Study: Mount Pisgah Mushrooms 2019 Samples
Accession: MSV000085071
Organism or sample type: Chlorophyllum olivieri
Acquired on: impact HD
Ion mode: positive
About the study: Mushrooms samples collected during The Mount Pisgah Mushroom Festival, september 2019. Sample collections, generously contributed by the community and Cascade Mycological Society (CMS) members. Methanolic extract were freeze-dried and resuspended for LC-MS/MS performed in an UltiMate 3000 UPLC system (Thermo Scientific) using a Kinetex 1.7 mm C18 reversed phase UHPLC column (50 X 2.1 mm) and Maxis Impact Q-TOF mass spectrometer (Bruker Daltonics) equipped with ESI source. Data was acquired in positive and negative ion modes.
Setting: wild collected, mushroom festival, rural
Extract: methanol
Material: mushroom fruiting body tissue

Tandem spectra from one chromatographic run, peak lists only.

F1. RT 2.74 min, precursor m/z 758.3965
mass | int
---: | ---:
346.1503 | 9999
314.1597 | 5688
185.1084 | 4035
227.0854 | 3342
157.1105 | 2248
413.2328 | 1741
347.1532 | 1695
328.1399 | 1675
86.0654 | 1487
758.3997 | 1431
213.1032 | 1379
315.1620 | 1288
201.1024 | 1193
199.0890 | 1048
756.3994 | 1036
129.0769 | 929
116.0421 | 850
755.4091 | 839
316.1711 | 818
445.2227 | 796
231.0811 | 705
411.2209 | 654
385.2357 | 645
169.0750 | 640
298.1268 | 586
70.0314 | 579
197.1084 | 561
300.1456 | 539
244.1131 | 522
229.1344 | 486
183.0933 | 480
326.1593 | 478
226.1046 | 466
229.1015 | 453
215.1182 | 449
136.0492 | 444

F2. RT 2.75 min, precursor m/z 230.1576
mass | int
---: | ---:
171.0333 | 9999
213.0467 | 2285
185.0509 | 1130
172.0362 | 1117
132.0182 | 475
143.0369 | 385
98.0307 | 337
214.0512 | 307
228.1197 | 278
201.0444 | 243
219.0574 | 236
109.0724 | 225
210.0711 | 201

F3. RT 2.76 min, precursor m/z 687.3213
mass | int
---: | ---:
243.0816 | 9999
356.1721 | 4101
328.1741 | 2539
86.0649 | 2441
457.2250 | 2240
215.1208 | 2189
114.0269 | 2118
102.0260 | 2033
439.2140 | 1950
116.0425 | 1747
197.1090 | 1463
244.0849 | 1389
326.1602 | 1351
231.0812 | 1289
308.1465 | 1005
357.1732 | 891
243.1156 | 878
312.1425 | 840
329.1779 | 818
217.0649 | 788
129.0774 | 746
332.1383 | 723
330.1555 | 666
684.3924 | 615
458.2261 | 608
554.2463 | 591
684.2985 | 540
70.0308 | 527
130.0236 | 515
110.0415 | 509
344.1693 | 492
440.2184 | 492
213.1062 | 491
169.0737 | 484
441.1909 | 447
120.0547 | 428

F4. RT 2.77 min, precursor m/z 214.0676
mass | int
---: | ---:
105.0045 | 9999
214.0684 | 5605
136.0132 | 2990
141.0459 | 2800
108.0151 | 2500
77.0056 | 1986
115.0270 | 1760
95.0183 | 1047
106.0092 | 892
91.0239 | 768
93.0382 | 673
84.0495 | 603
212.0538 | 577
179.0256 | 517
167.0487 | 504
142.0406 | 492
171.0366 | 447
109.0719 | 441
169.0438 | 425
105.0409 | 419
107.0195 | 384
96.0216 | 381
154.0439 | 374
151.0887 | 365
119.0583 | 359
79.0211 | 355
151.0288 | 352
106.0433 | 336
107.0562 | 336
197.0424 | 336
200.0789 | 336
123.0925 | 320
174.0611 | 311
80.0159 | 301
135.0919 | 301
156.0550 | 301

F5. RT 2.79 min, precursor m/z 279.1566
mass | int
---: | ---:
120.0533 | 9999
86.0652 | 4157
161.0366 | 1730
121.0564 | 1212
103.0245 | 972
147.0208 | 871
110.0425 | 870
149.0353 | 702
193.0290 | 637
130.0397 | 633
166.0648 | 621
178.1022 | 601
234.1282 | 535
91.0235 | 526
217.1050 | 496
164.0459 | 424
162.0365 | 421
261.0645 | 421
131.0249 | 405
117.0426 | 383
233.0798 | 373
237.0521 | 373
84.0484 | 352
137.0341 | 337
93.0398 | 334
146.0391 | 328
175.0532 | 320
115.0250 | 305
223.0722 | 298
191.0626 | 297
129.0734 | 281
109.0241 | 280
175.0203 | 277
136.0522 | 271
155.0454 | 271
201.0461 | 264

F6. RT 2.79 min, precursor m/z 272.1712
mass | int
---: | ---:
84.9967 | 9999
213.0935 | 3049
270.1453 | 2218
272.1716 | 2116
187.1025 | 1435
83.0533 | 1083
144.0764 | 1056
228.1318 | 707
255.1192 | 582
111.0508 | 577
226.0804 | 571
184.0639 | 563
129.0647 | 488
255.1555 | 432
85.9991 | 353
130.0386 | 348
110.0434 | 345
214.0945 | 326
256.0689 | 325
227.0850 | 268
146.0353 | 265
270.1074 | 261
185.0676 | 260
254.1119 | 234
254.1495 | 234
159.0574 | 232
105.0400 | 224
228.0932 | 208
91.0238 | 207

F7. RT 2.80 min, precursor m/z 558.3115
mass | int
---: | ---:
316.1752 | 9999
86.0653 | 4289
185.0715 | 4272
219.1157 | 3491
215.1208 | 2622
185.1448 | 2583
129.0762 | 2418
157.0741 | 2232
110.0430 | 2162
295.1127 | 2125
70.0307 | 2019
201.1038 | 1932
243.1180 | 1782
213.1408 | 1638
317.1764 | 1633
173.1071 | 1606
136.0503 | 1595
147.0334 | 1477
132.0753 | 1373
330.1550 | 1280
178.0658 | 1182
183.1295 | 1176
116.0428 | 1122
229.1041 | 1098
558.3181 | 1063
120.0530 | 1020
171.0905 | 998
102.0248 | 952
197.1080 | 945
213.0703 | 937
167.0585 | 925
211.1251 | 901
213.1047 | 863
217.0639 | 856
328.1756 | 841
186.0722 | 835

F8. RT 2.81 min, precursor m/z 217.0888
mass | int
---: | ---:
155.0466 | 9999
111.0156 | 7367
83.0169 | 4680
173.0587 | 4357
113.0319 | 2304
101.0303 | 1947
127.0481 | 1786
99.0144 | 1255
217.0884 | 680
156.0492 | 642
112.0188 | 418
137.0337 | 320
174.0626 | 226
129.0324 | 218
87.0119 | 202

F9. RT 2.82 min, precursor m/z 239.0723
mass | int
---: | ---:
239.0715 | 9999
108.0150 | 1191
133.0739 | 1050
93.0384 | 924
121.0734 | 924
224.0678 | 898
132.0573 | 892
133.0365 | 850
147.0577 | 829
191.0961 | 829
159.0617 | 756
110.0401 | 740
79.0222 | 729
150.0683 | 729
105.0420 | 724
158.0261 | 719
221.0550 | 714
119.0562 | 703
180.0866 | 703
109.0396 | 688
107.0576 | 677
163.0380 | 677
179.0667 | 672
134.0701 | 625
197.0503 | 625
121.0373 | 619
237.0874 | 609
103.0256 | 604
118.0353 | 604
125.0816 | 593
115.0250 | 536
185.0524 | 536
117.0417 | 530
131.0591 | 525
123.0289 | 504
145.0777 | 504

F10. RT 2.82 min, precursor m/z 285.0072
mass | int
---: | ---:
108.0157 | 9999
155.9880 | 8007
92.0187 | 6738
129.9908 | 1021
110.0320 | 671
93.0223 | 512
109.0198 | 493
156.9915 | 418
131.9877 | 376
65.0037 | 326
80.0158 | 213
157.9854 | 208

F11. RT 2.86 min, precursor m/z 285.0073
mass | int
---: | ---:
108.0149 | 9999
92.0188 | 8692
155.9867 | 5716
283.1374 | 4651
84.0476 | 3868
130.0394 | 3125
86.0654 | 2840
70.0317 | 2830
199.1038 | 2440
153.0417 | 2392
110.0407 | 2372
121.0384 | 2364
283.1067 | 2306
137.0824 | 2221
103.0246 | 2173
129.9911 | 2173
158.0377 | 1992
186.0703 | 1944
94.0223 | 1896
235.0428 | 1886
222.0755 | 1878
136.0511 | 1840
163.0546 | 1782
159.0659 | 1735
109.0360 | 1715
205.0442 | 1705
154.0626 | 1677
268.1186 | 1630
146.0301 | 1620
243.0971 | 1611
226.0388 | 1592
197.0921 | 1582
118.0355 | 1543
168.0584 | 1486
187.0660 | 1467
160.0543 | 1458

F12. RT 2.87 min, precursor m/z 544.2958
mass | int
---: | ---:
280.1157 | 9999
298.1271 | 9457
197.0728 | 5903
167.0599 | 3977
86.0651 | 2649
316.1390 | 2534
215.0844 | 2318
116.0423 | 2035
299.1305 | 2015
254.0983 | 1919
120.0533 | 1881
185.0721 | 1802
201.0679 | 1767
187.1234 | 1638
229.1371 | 1615
411.2185 | 1584
281.1191 | 1561
270.1295 | 1431
197.1085 | 1351
215.1213 | 1285
114.0273 | 1153
129.0764 | 1022
169.1125 | 892
314.1586 | 890
70.0310 | 888
252.1178 | 876
157.0730 | 865
157.1106 | 786
187.0879 | 780
185.1444 | 776
199.1596 | 720
365.2115 | 720
110.0418 | 710
169.0755 | 679
211.1252 | 679
155.0596 | 677

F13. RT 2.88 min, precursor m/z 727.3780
mass | int
---: | ---:
727.3797 | 9999
110.0429 | 5922
467.1856 | 5351
669.8458 | 4914
634.3262 | 3952
383.2206 | 3806
268.1512 | 3691
670.3455 | 3535
229.1379 | 3320
580.2731 | 2951
536.2636 | 2534
536.7645 | 2524
187.0870 | 2480
197.1098 | 2341
169.1116 | 2091
634.8294 | 2086
718.3926 | 1820
724.3752 | 1732
725.3519 | 1667
637.2957 | 1460
116.0432 | 1431
725.4007 | 1418
620.8329 | 1374
670.8486 | 1339
468.1875 | 1276
439.1902 | 1258
465.2090 | 1246
522.2690 | 1227
316.1420 | 1163
326.1936 | 1149
449.1699 | 1110
486.2505 | 1102
70.0303 | 1100
213.1041 | 1070
638.2931 | 1038
492.2547 | 992

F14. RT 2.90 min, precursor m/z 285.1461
mass | int
---: | ---:
285.1464 | 9999
137.0820 | 3840
194.0857 | 936
149.0828 | 931
107.0202 | 577
193.0766 | 570
103.0246 | 448
283.1332 | 358
150.0891 | 330
138.0845 | 308
176.0779 | 296
239.1369 | 290
136.0732 | 232
135.0649 | 227
131.0222 | 218
70.0309 | 217
105.0401 | 201
243.0606 | 197
195.0884 | 167
129.0764 | 155
86.0278 | 144
79.0207 | 133
283.0931 | 123
104.0282 | 121
215.0612 | 120
84.0490 | 119
174.0675 | 113
146.0355 | 102
148.0734 | 102
109.0465 | 101
108.0147 | 98
93.0402 | 97
96.0496 | 97
156.0541 | 95
120.0166 | 89
211.0663 | 85

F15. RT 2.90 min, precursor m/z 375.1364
mass | int
---: | ---:
375.1374 | 9999
239.0641 | 1427
254.0766 | 852
360.1122 | 790
120.0531 | 680
240.0695 | 593
86.0651 | 468
178.0645 | 465
264.0611 | 428
241.0795 | 403
110.0427 | 394
226.0790 | 358
70.0315 | 310
211.0682 | 281
116.0407 | 257
257.0875 | 253
318.1068 | 245
188.0494 | 244
346.1102 | 244
159.0665 | 238
361.1136 | 227
255.0787 | 221
345.0980 | 216
331.1150 | 211
373.1743 | 204
144.0168 | 180
146.0385 | 169
130.0252 | 168
143.0945 | 164
227.0636 | 160
347.1397 | 159
108.0149 | 158
227.0818 | 155
129.0785 | 154
359.1285 | 153
134.0340 | 150

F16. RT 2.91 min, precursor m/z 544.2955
mass | int
---: | ---:
280.1164 | 9999
298.1264 | 8979
86.0646 | 6591
167.0593 | 5532
178.0648 | 4904
197.0735 | 4826
129.0766 | 4533
185.0724 | 4074
120.0537 | 4067
116.0422 | 3486
183.1296 | 3117
187.0869 | 2968
215.0824 | 2873
110.0424 | 2846
299.1286 | 2632
211.1268 | 2602
367.1664 | 2367
214.1013 | 2302
136.0514 | 2223
459.0742 | 2192
185.1439 | 2114
171.0918 | 1966
215.1183 | 1914
228.1169 | 1914
70.0329 | 1905
542.2337 | 1896
197.1089 | 1865
316.1400 | 1857
200.1209 | 1848
114.0283 | 1731
281.1175 | 1722
169.1112 | 1678
254.1008 | 1573
213.1058 | 1548
314.1546 | 1548
297.1446 | 1534

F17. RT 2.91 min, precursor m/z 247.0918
mass | int
---: | ---:
159.0681 | 9999
154.0484 | 7221
132.0545 | 6181
120.0545 | 5019
188.0494 | 4870
146.0354 | 4685
170.0381 | 4035
142.0413 | 2593
96.0138 | 2571
143.0495 | 2505
86.0642 | 2473
130.0398 | 2462
121.0736 | 2300
144.0559 | 2234
245.1463 | 1974
118.0378 | 1952
115.0261 | 1909
134.0345 | 1887
247.0907 | 1800
128.0381 | 1692
101.0313 | 1659
120.0217 | 1594
187.0734 | 1572
186.0713 | 1367
189.0463 | 1367
95.0547 | 1356
117.0303 | 1356
147.0378 | 1356
156.0557 | 1356
203.0556 | 1356
98.0283 | 1345
107.0579 | 1345
207.0675 | 1334
147.0931 | 1312
131.0364 | 1269
137.9926 | 1258

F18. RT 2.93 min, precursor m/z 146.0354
mass | int
---: | ---:
91.0234 | 9999
118.0372 | 7367
117.0295 | 6869
92.0273 | 617
90.0162 | 601
119.0410 | 539
89.0082 | 499

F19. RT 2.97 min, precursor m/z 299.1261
mass | int
---: | ---:
299.1263 | 9999
256.0687 | 4453
255.0612 | 3237
257.0737 | 939
243.0602 | 868
120.0173 | 125
244.0635 | 113
239.0644 | 108
258.0772 | 96

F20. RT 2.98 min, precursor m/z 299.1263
mass | int
---: | ---:
299.1263 | 9999
256.0684 | 5048
255.0613 | 4379
257.0733 | 1108
243.0604 | 1034
120.0172 | 496
104.0202 | 263
244.0631 | 148
239.0659 | 132
225.0498 | 110
242.0519 | 109
258.0774 | 108

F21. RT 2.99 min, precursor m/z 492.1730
mass | int
---: | ---:
492.1720 | 9999
406.1335 | 1898
110.0428 | 1711
120.0530 | 1681
388.1235 | 1627
178.0651 | 1229
86.0646 | 1096
129.0763 | 958
229.1022 | 763
136.0491 | 721
263.1263 | 677
347.1137 | 651
104.0241 | 646
183.1280 | 646
155.0589 | 622
407.1405 | 603
116.0442 | 572
489.1704 | 572
348.1289 | 569
70.0327 | 568
201.1078 | 561
197.1100 | 556
266.0782 | 553
296.0905 | 543
213.0675 | 516
346.1078 | 516
490.1990 | 504
490.1593 | 497
251.0635 | 475
360.1270 | 462
170.0386 | 453
156.0527 | 449
378.1060 | 440
84.0121 | 425
132.0756 | 419
490.2534 | 416

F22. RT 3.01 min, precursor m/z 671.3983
mass | int
---: | ---:
316.1752 | 9999
199.1617 | 3894
219.1163 | 3210
227.1582 | 3073
185.0712 | 2372
317.1776 | 1853
86.0641 | 1599
445.2222 | 1418
671.3971 | 1124
209.0733 | 999
157.0733 | 939
201.1041 | 901
356.2093 | 822
173.1069 | 746
227.0864 | 708
243.1183 | 668
427.2082 | 619
229.1379 | 570
183.1306 | 525
110.0424 | 516
669.3755 | 508
268.1131 | 502
199.0877 | 493
296.1118 | 478
220.1181 | 470
129.0779 | 456
136.0511 | 450
314.1256 | 440
181.0770 | 425
669.3139 | 419
298.1625 | 417
116.0427 | 413
70.0304 | 410
200.1643 | 395
120.0516 | 389
130.0235 | 389

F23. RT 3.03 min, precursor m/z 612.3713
mass | int
---: | ---:
183.1283 | 9999
211.1251 | 6425
456.2762 | 5073
254.1342 | 2868
246.1288 | 2323
324.2167 | 2131
457.2807 | 1293
381.2413 | 1205
367.2254 | 1145
480.3124 | 1088
171.0909 | 1022
184.1312 | 995
70.0306 | 993
86.0650 | 984
212.1301 | 984
339.2286 | 856
452.3164 | 809
227.1586 | 773
129.0760 | 710
199.1590 | 646
382.2438 | 568
157.0739 | 503
325.2184 | 495
255.1382 | 490
213.1048 | 465
120.0528 | 464
481.3166 | 453
359.2197 | 403
228.1533 | 394
110.0430 | 389
368.2236 | 361
268.1529 | 343
143.0930 | 341
136.0509 | 329
178.0651 | 317
72.0469 | 289

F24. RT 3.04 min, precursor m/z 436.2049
mass | int
---: | ---:
434.1647 | 9999
348.1239 | 2639
161.9986 | 917
254.0771 | 617
347.1169 | 612
349.1272 | 597
239.0659 | 554
241.0802 | 274
187.0940 | 263
115.9889 | 217
120.0539 | 211

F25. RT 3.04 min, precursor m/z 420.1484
mass | int
---: | ---:
420.1477 | 9999
334.1073 | 4531
178.0643 | 3274
335.1098 | 1937
288.1353 | 1872
418.1763 | 1439
110.0430 | 1228
86.0638 | 1172
159.0681 | 1161
120.0533 | 1153
418.1318 | 1106
240.0592 | 1086
170.0368 | 1072
129.0750 | 989
245.1120 | 978
130.0381 | 917
136.0505 | 870
417.1867 | 823
289.1374 | 792
307.1578 | 773
146.0355 | 731
333.0924 | 725
212.0630 | 711
105.0047 | 703
402.1432 | 689
221.0972 | 675
291.0893 | 673
418.2364 | 669
227.0990 | 667
203.0977 | 648
301.1065 | 642
361.1287 | 614
186.0659 | 608
84.0481 | 606
225.0432 | 597
188.0503 | 569

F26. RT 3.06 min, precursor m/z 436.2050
mass | int
---: | ---:
161.9991 | 9999
434.1650 | 6821
187.0947 | 3794
143.9868 | 2795
115.9888 | 2502
348.1245 | 2197
290.1290 | 1125
361.1689 | 880
111.0887 | 707
239.0657 | 697
120.0536 | 671
347.1148 | 648
163.0023 | 635
159.0672 | 575
188.0967 | 566
130.0234 | 537
178.0663 | 533
163.9961 | 517
142.0086 | 507
84.0128 | 498
254.0785 | 448
349.1294 | 436
69.0358 | 409
322.1058 | 403
307.1559 | 397
145.0379 | 314
75.9895 | 282
179.0267 | 278
86.0648 | 274
362.1700 | 263
129.0397 | 253
291.1316 | 242
129.0751 | 231
188.0522 | 228
169.0805 | 227
108.0167 | 221

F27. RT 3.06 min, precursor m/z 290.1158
mass | int
---: | ---:
290.1155 | 9999
249.0860 | 6059
130.0388 | 4233
250.0878 | 922
248.0783 | 802
235.0701 | 681
275.0895 | 586
132.0189 | 543
144.0554 | 520
222.0719 | 475
155.0362 | 458
171.0690 | 357
233.0691 | 345
133.0255 | 318
117.0288 | 311
107.0207 | 292
119.0222 | 289
232.0810 | 278
221.0874 | 270
178.0257 | 268
196.0654 | 264
173.0499 | 257
204.0606 | 255
134.0342 | 231
156.0417 | 231
232.0586 | 219
223.0717 | 199
131.0427 | 194
243.1319 | 193
288.1802 | 187
120.0526 | 186
148.0524 | 184
247.0718 | 184
145.0517 | 179
93.0399 | 176
107.0552 | 171

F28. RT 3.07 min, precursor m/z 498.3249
mass | int
---: | ---:
284.1833 | 9999
199.1605 | 8715
227.1577 | 8241
86.0646 | 3464
116.0426 | 3108
355.2607 | 2556
129.0757 | 2344
285.1858 | 1817
200.1639 | 1388
120.0523 | 1240
171.0900 | 1136
178.0668 | 1014
228.1591 | 997
383.2577 | 926
242.1683 | 802
136.0510 | 739
257.0795 | 739
110.0424 | 715
72.0478 | 678
439.1477 | 673
70.0317 | 655
159.0689 | 643
215.1216 | 607
270.1653 | 592
496.1460 | 583
84.0487 | 538
243.0708 | 536
156.0506 | 517
160.0529 | 515
197.1095 | 493
188.0520 | 491
356.2622 | 483
334.1040 | 441
185.1472 | 425
345.1021 | 424
269.1163 | 422

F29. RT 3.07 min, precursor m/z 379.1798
mass | int
---: | ---:
120.0540 | 9999
377.1423 | 8363
130.0248 | 5766
359.1124 | 5039
142.0075 | 4611
111.0886 | 4555
233.1027 | 4370
84.0122 | 4289
178.0648 | 3620
69.0350 | 3379
265.0991 | 3315
187.0949 | 3193
245.0747 | 3144
362.1367 | 2927
262.0845 | 2839
199.0676 | 2724
235.0671 | 2419
248.1232 | 2339
86.0633 | 2330
188.0165 | 2323
230.1121 | 2298
110.0426 | 2145
363.1287 | 2137
276.0816 | 2040
129.0742 | 1999
129.1007 | 1863
360.1185 | 1863
220.0808 | 1854
358.1119 | 1847
234.1055 | 1750
132.0541 | 1670
156.0573 | 1645
215.0674 | 1565
187.0643 | 1525
237.0801 | 1484
160.0523 | 1460

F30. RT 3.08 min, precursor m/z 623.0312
mass | int
---: | ---:
623.0316 | 9999
540.0043 | 8578
558.0153 | 3080
477.9849 | 2547
475.9883 | 1417
393.9633 | 1402
455.9830 | 1161
413.9705 | 1065
541.0077 | 970
415.9646 | 948
120.0538 | 746
331.9448 | 724
86.0645 | 712
351.9490 | 626
378.1886 | 487
136.0502 | 484
183.1269 | 399

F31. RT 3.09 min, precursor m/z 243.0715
mass | int
---: | ---:
172.0650 | 9999
198.0467 | 8202
216.0582 | 4353
243.0712 | 4055
170.0494 | 2593
145.0515 | 1691
200.0620 | 1051
130.0393 | 965
173.0679 | 892
199.0498 | 825
103.0250 | 477
217.0620 | 446
157.0415 | 385
118.0375 | 365
190.0763 | 352
197.0618 | 270

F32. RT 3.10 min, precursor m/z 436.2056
mass | int
---: | ---:
159.0607 | 9999
287.1289 | 2519
161.9990 | 2430
179.0272 | 2427
202.1066 | 1741
127.0853 | 1535
160.0643 | 1044
359.1539 | 965
233.0422 | 811
75.9885 | 761
130.0235 | 513
143.9867 | 479
99.0504 | 460
288.1304 | 437
161.0572 | 412
109.0727 | 381
184.0951 | 371
129.0394 | 359
115.9884 | 351
142.0075 | 323
84.0124 | 309
187.0325 | 238
203.1094 | 213

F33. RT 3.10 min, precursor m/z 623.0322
mass | int
---: | ---:
623.0312 | 9999
540.0040 | 8129
477.9846 | 2643
558.0158 | 2643
475.9894 | 1960
393.9629 | 1395
455.9807 | 1306
415.9635 | 1124
331.9430 | 877
413.9708 | 832
541.0070 | 816
351.9502 | 809
86.0647 | 669
120.0532 | 583
289.9305 | 521
353.9435 | 473
211.1264 | 462
70.0310 | 435
129.0764 | 420
415.1597 | 407
110.0424 | 386
620.3056 | 381
457.9802 | 379
136.0494 | 369

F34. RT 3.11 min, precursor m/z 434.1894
mass | int
---: | ---:
159.0607 | 9999
161.9992 | 2328
179.0273 | 2230
287.1288 | 2184
127.0851 | 1586
202.1068 | 1556
160.0638 | 1071
75.9887 | 895
233.0421 | 781
359.1542 | 723
99.0505 | 548
109.0731 | 541
143.9869 | 492
130.0234 | 458
115.9890 | 448
161.0572 | 447
129.0401 | 415
84.0125 | 406
288.1317 | 381
184.0953 | 346
142.0076 | 329
187.0335 | 252
180.0295 | 227
203.1093 | 204

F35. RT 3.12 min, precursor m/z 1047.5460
mass | int
---: | ---:
1047.5450 | 9999
684.3597 | 4675
666.3481 | 1695
685.3629 | 1661
656.3635 | 1234
675.3727 | 1105
364.1777 | 1104
129.0764 | 897
312.1803 | 745
667.3484 | 680
555.3135 | 653
571.2709 | 653
373.1633 | 608
657.3660 | 409
686.3646 | 395
676.3747 | 377
553.2609 | 373
199.0895 | 358
395.2589 | 357
294.1664 | 355
355.1507 | 320
486.2523 | 316
440.2804 | 292
648.3358 | 289
244.1131 | 283
226.1035 | 275
365.1815 | 263
638.3524 | 263
537.3034 | 247
427.2173 | 240
470.2177 | 238
640.3371 | 212
477.2652 | 194
572.2739 | 188
556.3102 | 175
658.3702 | 175

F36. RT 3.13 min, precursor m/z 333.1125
mass | int
---: | ---:
333.1137 | 9999
270.0692 | 1927
279.0699 | 1654
308.0890 | 1489
239.0725 | 1472
242.0519 | 1185
255.0622 | 1131
313.1163 | 1116
91.0231 | 1097
232.0520 | 931
200.0625 | 919
301.0871 | 856
84.0128 | 840
105.0408 | 793
120.0537 | 759
316.1357 | 756
245.0620 | 749
227.0705 | 709
107.0200 | 695
331.1911 | 695
224.0502 | 679
188.0489 | 644
228.0931 | 640
133.0395 | 637
256.0656 | 621
130.0403 | 607
271.0636 | 586
273.0728 | 579
146.0362 | 558
214.0789 | 544
199.0551 | 541
108.0181 | 525
86.0658 | 520
260.0754 | 509
147.0373 | 506

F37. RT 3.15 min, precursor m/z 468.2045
mass | int
---: | ---:
152.0324 | 9999
120.0526 | 6108
178.0654 | 5424
466.2885 | 4726
306.1591 | 3366
86.0644 | 3091
110.0422 | 2834
116.0434 | 2829
136.0493 | 2558
111.0508 | 2514
157.0612 | 2438
468.2073 | 2276
183.1300 | 2232
466.2019 | 2110
139.0857 | 1854
70.0315 | 1815
156.0523 | 1803
449.1687 | 1636
140.0473 | 1622
84.0488 | 1584
239.0695 | 1565
465.2062 | 1559
130.0384 | 1533
424.1544 | 1527
203.1076 | 1507
132.0747 | 1501
229.1066 | 1482
179.1237 | 1462
161.1082 | 1417
227.0931 | 1385
371.1268 | 1379
143.0938 | 1372
153.0355 | 1360
247.0919 | 1321
184.0543 | 1295
231.0804 | 1295

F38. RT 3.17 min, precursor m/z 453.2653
mass | int
---: | ---:
116.0429 | 9999
86.0650 | 6157
197.1090 | 4458
137.0205 | 3132
70.0313 | 988
229.1366 | 813
225.1050 | 701
117.0452 | 665
129.0389 | 653
198.1122 | 623
124.0131 | 480
199.1603 | 421
87.0683 | 397
120.0537 | 379
310.1991 | 342
227.1574 | 337
138.0210 | 312
178.0651 | 281
227.1190 | 232
215.0646 | 226
84.0120 | 214
153.1056 | 204

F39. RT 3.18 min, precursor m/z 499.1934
mass | int
---: | ---:
178.0659 | 9999
176.0493 | 9363
348.1241 | 3737
362.1423 | 3226
171.9716 | 3202
439.1462 | 2604
390.1367 | 2601
322.1070 | 2592
361.0617 | 2507
307.0945 | 2021
120.0542 | 1959
303.0532 | 1881
86.0648 | 1865
438.1396 | 1844
317.0725 | 1840
497.2169 | 1501
110.0420 | 1489
179.0673 | 1419
129.0774 | 1411
253.0799 | 1386
156.0559 | 1345
197.1056 | 1329
108.0144 | 1207
348.0929 | 1149
497.2580 | 1145
388.1202 | 1141
187.9860 | 1137
349.1258 | 1137
425.1309 | 1137
136.0137 | 1132
185.0768 | 1116
116.0428 | 1108
124.0610 | 1055
319.0711 | 1039
185.9851 | 1010
166.0653 | 986

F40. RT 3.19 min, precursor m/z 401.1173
mass | int
---: | ---:
384.0899 | 9999
342.0772 | 5493
385.0929 | 2695
343.0807 | 1340
401.1179 | 1187
356.0936 | 921
357.0993 | 459
314.0807 | 323
325.0739 | 314
386.0968 | 289
